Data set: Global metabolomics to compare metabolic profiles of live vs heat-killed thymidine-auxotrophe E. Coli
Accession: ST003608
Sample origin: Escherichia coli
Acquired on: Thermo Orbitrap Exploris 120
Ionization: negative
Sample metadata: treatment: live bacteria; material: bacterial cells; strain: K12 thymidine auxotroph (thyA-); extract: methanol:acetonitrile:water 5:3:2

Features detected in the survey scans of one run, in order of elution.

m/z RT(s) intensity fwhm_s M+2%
558.936 38 1.3e5 1 -
530.925 38 1.2e5 2 -
516.928 38 1.1e5 1 -
626.924 38 1.1e5 1 -
634.910 38 1.1e5 1 -
448.922 38 1.1e5 3 -
708.926 38 1.1e5 1 -
658.955 38 1.1e5 3 -
510.980 38 1.1e5 2 -
560.978 38 1.1e5 2 -
200.955 38 1.0e5 2 -
377.092 38 1.0e5 2 -
508.964 38 1.0e5 2 -
672.971 38 9.9e4 1 -
544.941 38 9.8e4 1 -
127.997 38 9.1e4 2 -
434.907 38 9.0e4 3 -
288.052 38 8.9e4 1 -
726.942 38 8.7e4 1 -
770.969 38 8.5e4 2 -
509.022 38 8.4e4 2 -
612.929 38 8.4e4 2 -
530.904 38 8.4e4 2 -
492.990 38 8.2e4 1 -
309.105 38 8.0e4 2 -
458.930 38 7.9e4 5 -
612.946 38 6.9e4 1 -
702.898 38 6.9e4 2 -
486.962 38 5.3e5 2 -
568.965 38 4.7e5 1 -
418.974 38 4.5e5 2 -
238.994 38 4.1e5 2 -
404.958 38 4.0e5 2 -
500.977 38 4.0e5 2 -
582.980 38 3.9e5 1 -
154.062 38 2.9e5 2 -
390.943 38 2.1e5 2 -
322.955 38 2.0e5 2 -
298.932 38 2.0e5 3 -
284.916 38 1.8e5 5 -
718.956 38 1.8e5 1 -
540.933 38 1.4e5 1 -
544.920 38 1.4e5 2 -
462.917 38 1.3e5 1 -
350.924 38 1.2e5 3 -
494.949 38 1.2e5 2 -
622.937 38 1.2e5 2 -
173.104 38 1.1e5 4 -
666.941 38 1.1e5 1 -
584.939 38 1.1e5 1 -
546.962 38 9.2e4 2 -
118.016 38 8.9e4 18 -
592.947 38 8.9e4 2 -
270.900 38 7.6e4 7 -
718.872 38 7.5e4 2 -
480.991 38 7.3e4 5 -
268.921 38 6.1e4 2 -
540.054 38 5.7e5 1 -
730.089 38 5.2e5 1 -
744.105 38 4.7e5 1 -
360.953 38 2.3e5 6 -
336.971 38 2.2e5 2 -
684.083 38 1.3e5 1 -
278.950 38 1.2e5 5 -
760.079 38 1.0e5 1 -
380.914 38 9.4e4 2 -
322.930 38 6.3e4 2 -
193.072 38 2.2e5 2 -
472.946 38 2.1e5 2 -
444.951 38 7.7e4 4 -
229.048 39 8.1e4 1 -
175.061 39 7.8e4 1 -
644.939 39 7.2e4 5 -
352.903 39 6.8e4 6 -
71.014 39 6.6e4 2 -
344.040 39 2.6e5 1 -
330.061 40 7.1e5 1 -
328.045 40 6.9e5 1 -
242.078 40 5.9e5 1 -
273.084 40 5.3e5 1 -
116.072 40 5.0e5 1 -
286.091 40 3.9e5 1 -
246.017 40 3.5e5 1 -
800.283 40 3.3e5 1 -
342.567 40 3.2e5 1 -
150.042 40 3.1e5 1 -
203.092 40 3.1e5 1 -
99.009 40 3.0e5 1 -
187.098 40 2.6e5 1 -
184.059 40 2.3e5 1 -
800.534 40 2.2e5 1 -
198.075 40 2.2e5 2 -
357.089 40 2.1e5 1 -
243.062 40 2.1e5 1 -
137.036 40 1.9e5 1 -
810.785 40 1.9e5 1 -
810.534 40 1.7e5 1 -
422.534 40 1.5e5 1 -
110.036 40 1.3e5 1 -
404.554 40 1.2e5 2 -
